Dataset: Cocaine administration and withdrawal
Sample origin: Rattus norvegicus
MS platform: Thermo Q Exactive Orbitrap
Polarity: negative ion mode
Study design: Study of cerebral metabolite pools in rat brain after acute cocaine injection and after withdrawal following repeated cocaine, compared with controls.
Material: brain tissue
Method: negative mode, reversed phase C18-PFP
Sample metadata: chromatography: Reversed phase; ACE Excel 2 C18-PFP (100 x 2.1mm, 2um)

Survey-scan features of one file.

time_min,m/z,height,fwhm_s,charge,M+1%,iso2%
5.18,664.3,1.7e4,2,-,-,-
5.18,377.2,1.2e4,7,-,-,-
5.18,465.3,1.1e4,4,-,-,-
5.18,289.1,7.7e3,7,-,-,-
5.18,879.1,6.8e3,6,-,-,-
5.18,728.7,5.9e3,7,-,-,-
5.18,324.2,5.5e3,3,-,-,-
5.19,810.7,2.3e4,5,1,60,-
5.19,264.3,1.4e4,2,-,-,-
5.19,751.5,1.3e4,2,-,-,-
5.19,358.4,7.6e3,3,-,-,-
5.19,590.5,6.8e3,3,-,-,-
5.19,433.4,6.2e3,2,-,-,-
5.19,932.4,6.1e3,4,-,-,-
5.19,774.5,6.0e3,4,-,-,-
5.19,414.2,5.9e3,3,-,-,-
5.19,720.2,5.8e3,3,-,-,-
5.19,782.2,5.6e3,9,-,-,-
5.19,992.7,1.1e4,3,-,-,-
5.19,834.0,1.1e4,3,-,-,-
5.19,438.2,9.0e3,4,-,-,-
5.19,529.3,7.5e3,5,-,-,-
5.19,463.4,6.7e3,3,-,-,-
5.19,907.2,6.4e3,5,-,-,-
5.19,360.3,6.2e3,4,-,-,-
5.19,606.2,6.1e3,2,-,-,-
5.19,615.6,6.0e3,5,1,60,-
5.19,500.3,5.8e3,8,-,-,-
5.19,555.4,5.7e3,5,-,-,-
5.19,830.6,5.4e3,4,-,-,-
5.20,417.2,1.4e4,5,1,37,-
5.20,886.2,1.4e4,2,-,-,-
5.20,849.2,1.4e4,2,-,-,-
5.20,370.3,1.1e4,4,-,-,-
5.20,912.3,7.0e3,3,-,-,-
5.20,565.4,6.2e3,6,-,-,-
5.21,387.1,2.5e4,2,1,33,-
5.21,960.0,1.2e4,3,-,-,-
5.21,444.4,1.1e4,4,-,-,-
5.21,869.0,8.6e3,3,-,-,-
